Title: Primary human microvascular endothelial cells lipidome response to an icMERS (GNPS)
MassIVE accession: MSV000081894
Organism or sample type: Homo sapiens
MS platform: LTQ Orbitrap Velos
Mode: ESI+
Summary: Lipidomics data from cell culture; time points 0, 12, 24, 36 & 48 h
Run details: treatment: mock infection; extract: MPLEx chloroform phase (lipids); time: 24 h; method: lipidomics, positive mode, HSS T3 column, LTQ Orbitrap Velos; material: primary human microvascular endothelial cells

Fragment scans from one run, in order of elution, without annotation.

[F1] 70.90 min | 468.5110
strong	338.377, 356.387, 468.512
medium	340.392, 412.450
weak	114.127, 254.284, 272.294, 282.315, 300.324, 324.361, 339.384, 394.439, 424.486

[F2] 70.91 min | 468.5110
strong	339.374, 340.404, 356.409
medium	412.490
weak	272.291, 282.345, 300.357, 310.364, 357.168, 394.466

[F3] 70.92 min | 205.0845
strong	93.933, 94.131, 112.131, 135.071, 141.948, 198.800

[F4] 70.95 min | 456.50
strong	301.328, 302.331
medium	300.325
weak	163.097, 193.917, 311.349, 312.351, 326.286, 330.363, 339.381, 340.383, 348.236, 352.674, 386.688, 402.459, 410.467, 456.494

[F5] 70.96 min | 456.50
strong	301.385, 302.357
medium	300.436
weak	339.472, 340.512

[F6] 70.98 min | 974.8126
strong	957.842
medium	625.564, 627.585, 629.589, 651.585, 653.596, 675.577, 701.604
weak	295.308, 297.251, 311.345, 313.256, 315.270, 339.260, 369.224, 601.550, 623.568, 626.602, 628.594, 649.585, 652.770, 655.652, 673.581, 677.591, 703.635, 887.869, 939.895, 958.518

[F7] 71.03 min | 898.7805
strong	599.557, 601.533, 881.767
medium	603.539
weak	339.312, 549.525, 552.615, 575.538, 602.144, 625.569, 627.537, 653.611, 863.801, 882.432

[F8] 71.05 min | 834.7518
strong	535.558, 549.539, 563.569
medium	537.570, 561.589, 575.581, 577.601, 589.599, 817.874
weak	184.143, 507.506, 509.593, 521.508, 523.580, 547.566, 551.607, 565.594, 591.608, 603.617, 799.920, 817.082

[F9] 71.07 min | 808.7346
strong	535.522, 537.509, 549.499
medium	509.483, 521.486, 523.501, 551.518, 563.507
weak	495.535, 507.489, 536.596, 538.221, 565.534, 577.567, 773.820, 789.860, 790.963, 791.760

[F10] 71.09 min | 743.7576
strong	725.799
medium	707.744
weak	267.179, 281.220, 295.217, 309.237, 323.346, 337.280, 351.270, 365.340, 379.432, 393.361, 407.463, 421.424, 435.476, 449.398, 463.457, 477.542, 491.546, 519.564, 533.500, 561.560, 575.528, 659.665, 673.671, 687.811, 697.777, 725.123

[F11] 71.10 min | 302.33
strong	284.327
medium	283.324
weak	242.062, 282.294

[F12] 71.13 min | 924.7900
strong	907.806
medium	575.549, 577.588, 578.563, 579.550, 601.562, 625.548, 627.528, 653.563
weak	311.222, 315.254, 339.279, 573.491, 576.459, 597.526, 599.531, 603.557, 624.720, 629.590, 650.563, 651.578, 679.594, 889.788, 907.171, 908.473

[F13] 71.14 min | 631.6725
strong	613.737
medium	151.133, 193.168, 379.407, 390.440, 421.501, 435.490, 463.513, 477.461, 491.570, 505.587, 519.584, 547.741, 561.655, 612.866, 614.659
weak	179.181, 309.367, 323.318, 337.340, 351.396, 365.397, 391.438, 407.449, 487.562, 533.495, 575.673, 604.835

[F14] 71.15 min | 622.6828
strong	300.360, 356.430
medium	338.403, 354.414, 604.714, 605.686
weak	267.275, 298.317, 309.178, 310.378, 323.359, 328.396, 339.386, 353.432, 370.347, 384.405, 426.437, 468.557, 534.644, 561.741, 562.697, 576.688, 577.735, 587.798, 590.710, 592.700, 603.767

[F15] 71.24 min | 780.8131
strong	392.304, 727.872, 745.753, 762.824, 763.832
medium	389.334, 390.272, 420.417, 509.471, 521.595, 545.622, 639.566, 655.775, 673.865, 689.896, 692.944, 697.919, 709.751, 715.960, 717.826, 729.780, 731.895, 746.601, 761.846
weak	184.065, 507.540, 537.677, 716.870

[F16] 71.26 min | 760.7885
strong	743.883
medium	184.052, 725.848, 742.995
weak	476.560, 505.109, 606.753, 619.721, 700.950, 702.905, 703.904, 704.875, 707.899, 714.932, 718.943, 724.868, 728.822, 742.309

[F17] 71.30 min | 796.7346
strong	523.465, 551.480
medium	495.458, 537.496
weak	509.439, 524.189, 579.526

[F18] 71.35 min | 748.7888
strong	713.798
medium	695.807, 730.953, 731.832
weak	167.144, 184.063, 191.147, 364.297, 464.499, 591.768, 655.849, 674.927, 729.904

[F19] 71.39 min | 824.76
strong	524.548, 525.537, 550.589, 551.548, 552.533, 553.536, 578.616, 579.573
medium	495.528, 496.509, 497.500, 523.586, 549.568, 577.623, 806.966, 807.809
weak	521.604, 522.536, 537.553, 538.615, 539.636, 564.594, 565.566, 567.687, 580.323, 606.640, 607.647, 789.925

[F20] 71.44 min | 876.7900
strong	576.639, 577.608, 578.603, 579.570, 602.655, 603.635, 604.638, 605.625, 859.826
medium	575.637, 601.648, 841.880
weak	547.565, 548.554, 549.596, 550.596, 551.649, 630.628, 631.661

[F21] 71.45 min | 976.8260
strong	959.941
medium	627.621, 629.670, 651.665, 653.662, 677.624
weak	313.273, 339.302, 601.594, 603.639, 625.604, 628.675, 630.678, 631.664, 649.631, 655.672, 679.678, 703.700, 705.686, 941.933

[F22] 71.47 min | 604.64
strong	265.274, 266.282, 321.302, 586.686
medium	322.327, 336.408, 340.405, 350.410, 364.401, 560.732, 574.649, 587.638
weak	247.253, 280.313, 293.365, 294.303, 339.366, 530.576, 546.730

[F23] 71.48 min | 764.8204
strong	729.775, 746.832, 747.791, 764.821
medium	689.858, 711.838
weak	184.104, 217.128, 259.160, 378.321, 439.444, 465.540, 466.547, 467.484, 491.506, 521.539, 579.593, 623.519, 667.781, 673.748, 685.803, 688.780, 701.889, 706.699, 708.684, 709.649, 717.117, 718.899

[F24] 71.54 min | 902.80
strong	602.658, 603.600, 604.594, 605.581, 885.921
medium	601.703, 867.893, 885.162
weak	339.415, 340.322, 575.541, 576.592, 577.562, 600.784, 629.628, 630.661, 631.629, 867.223, 884.159

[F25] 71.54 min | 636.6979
strong	636.700
medium	300.325, 356.388
weak	282.315, 296.330, 324.362, 328.356, 338.377, 352.393, 604.638, 618.690

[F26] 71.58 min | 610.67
strong	592.052
medium	297.837, 353.829
weak	296.789, 352.727

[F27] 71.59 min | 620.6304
strong	298.309, 354.372
medium	282.315, 326.341, 338.377, 382.403
weak	95.085, 97.101, 109.101, 123.116, 299.313, 308.330, 310.347, 339.380, 352.392, 355.375, 364.393, 383.406, 602.662

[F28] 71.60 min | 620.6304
strong	298.318, 354.394, 382.394
medium	326.367, 338.413, 364.410
weak	298.959, 308.376, 336.393, 355.084, 382.999, 602.791

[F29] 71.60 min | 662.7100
strong	662.715
medium	284.294, 340.356
weak	95.085, 97.101, 109.100, 111.116, 312.325, 326.341, 356.387

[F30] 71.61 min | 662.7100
strong	284.274, 340.355
medium	356.387, 644.656, 645.749
weak	312.385, 326.393, 338.388, 607.510, 626.655, 627.766

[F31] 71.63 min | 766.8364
strong	748.863
medium	730.842, 731.828, 766.848
weak	493.527, 521.553, 563.421, 625.649, 711.686, 713.919, 717.883, 747.806, 749.788

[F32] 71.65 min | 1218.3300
strong	609.108, 609.782, 610.523
weak	591.862, 611.540

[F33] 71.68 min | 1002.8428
strong	985.871
medium	651.568, 653.597, 655.606, 703.569
weak	297.210, 313.231, 315.245, 339.323, 389.255, 625.652, 627.535, 629.573, 649.552, 654.913, 656.605, 657.604, 675.577, 677.575, 679.626, 681.630, 701.571, 705.592, 729.617, 967.827, 986.592

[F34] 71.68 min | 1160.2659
strong	296.330, 552.606, 608.668
medium	352.393, 580.637, 590.657
weak	268.299, 282.314, 300.325, 324.361, 356.388, 534.596, 562.626

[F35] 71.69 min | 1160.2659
strong	552.679, 608.714
medium	580.707
weak	534.675, 609.500

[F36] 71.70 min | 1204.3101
strong	594.753, 595.692, 596.634, 608.702, 609.688, 610.664
weak	591.803, 597.361

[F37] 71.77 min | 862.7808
strong	563.539, 577.565, 589.561
medium	549.529, 575.574, 591.573, 603.584, 845.841
weak	535.534, 537.543, 561.613, 564.292, 565.526, 605.584, 617.606, 827.835, 845.197

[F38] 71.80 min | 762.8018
strong	184.073
medium	185.077
weak	95.086, 98.023, 102.024, 109.101, 124.999, 125.132, 137.091, 277.188, 323.165, 328.968, 342.752, 371.324, 444.150, 674.138, 684.514, 744.784

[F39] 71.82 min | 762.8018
strong	727.854, 744.902, 745.852
medium	184.076
weak	227.200, 255.255, 269.157, 283.283, 297.249, 311.356, 325.312, 339.371, 353.214, 367.356, 381.453, 395.402, 409.402, 423.360, 437.497, 465.350, 535.545, 577.641, 591.613, 605.597, 619.821, 709.870, 726.852, 728.789

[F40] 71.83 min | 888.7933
strong	589.573, 603.571, 871.867
medium	575.558, 591.558, 601.570, 615.572, 617.569
weak	339.317, 549.512, 561.525, 563.564, 577.568, 587.563, 590.309, 629.595, 631.610, 643.620, 853.832, 871.184

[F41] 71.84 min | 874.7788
strong	551.512, 575.532, 577.514, 601.521, 603.555, 605.546, 857.815
medium	573.600, 839.842, 857.120
weak	271.176, 289.214, 313.262, 339.397, 523.439, 547.551, 549.585, 563.648, 576.311, 579.507, 629.560, 631.637, 689.823, 855.937

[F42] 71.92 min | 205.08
strong	105.110, 118.137, 135.046, 140.862, 173.816

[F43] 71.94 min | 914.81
strong	615.638, 897.897
medium	577.584, 589.600, 591.629, 601.617, 603.607, 617.622, 629.650, 641.649, 643.662, 879.956
weak	339.339, 563.560, 565.685, 575.579, 587.603, 613.589, 621.757, 627.612, 631.687, 655.674, 657.688, 669.775, 879.322, 896.208

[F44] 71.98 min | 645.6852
strong	618.754, 627.720
medium	165.127, 309.342, 351.357, 365.389, 379.440, 393.434, 407.452, 421.430, 435.531, 463.479, 477.539, 519.557, 561.615, 575.635, 589.791
weak	225.270, 267.317, 323.383, 349.384, 376.319, 377.415, 449.474, 505.525, 533.533, 547.590, 628.723

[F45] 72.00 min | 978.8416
strong	961.836
medium	603.560, 629.593, 631.592, 651.546, 653.570, 679.581
weak	313.229, 339.306, 341.317, 575.502, 608.725, 609.714, 625.521, 627.562, 632.598, 633.672, 655.624, 657.613, 677.570, 681.582, 705.666, 707.723, 943.853

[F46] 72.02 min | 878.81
strong	578.694, 579.550, 604.690, 605.626
medium	577.777, 603.703, 861.924
weak	549.569, 550.590, 551.575, 576.933, 580.332, 606.635, 607.618, 632.685, 633.680, 843.949, 861.056

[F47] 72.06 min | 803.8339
strong	786.875
medium	768.828, 785.918
weak	184.067, 267.278, 536.671, 537.793, 538.683, 648.768, 729.862, 743.889, 745.846, 746.858, 747.789, 749.928, 750.974, 757.992, 767.870, 769.945, 775.930, 784.992, 787.846

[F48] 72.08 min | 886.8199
strong	603.648, 604.617, 868.932
weak	184.074, 339.255, 340.412, 529.594, 530.533, 547.577, 548.647, 576.609, 601.608, 602.650, 618.721, 622.720, 629.632, 630.646, 631.655, 632.728, 812.981, 827.211, 830.979, 840.986, 851.003, 869.970

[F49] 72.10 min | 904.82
strong	604.695, 605.595
medium	603.716, 887.889
weak	575.594, 576.603, 577.577, 578.579, 579.583, 602.746, 606.631, 607.581, 630.648, 631.672, 632.667, 633.666, 869.963, 887.098

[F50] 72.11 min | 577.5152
strong	95.085, 577.517
medium	97.101, 109.101, 111.116, 121.101, 123.116, 135.116, 149.132, 239.236, 247.241, 265.252
weak	93.069, 99.080, 107.085, 111.080, 125.132, 137.132, 139.111, 151.148, 153.127, 163.148, 165.163, 177.163, 179.179, 191.179, 221.226, 313.273

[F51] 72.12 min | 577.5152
strong	239.259, 265.270
medium	135.121, 247.276, 313.302, 321.320, 503.547
weak	121.116, 123.148, 137.127, 149.155, 151.144, 163.172, 165.185, 177.179, 237.289, 293.282, 297.213, 521.590, 559.614
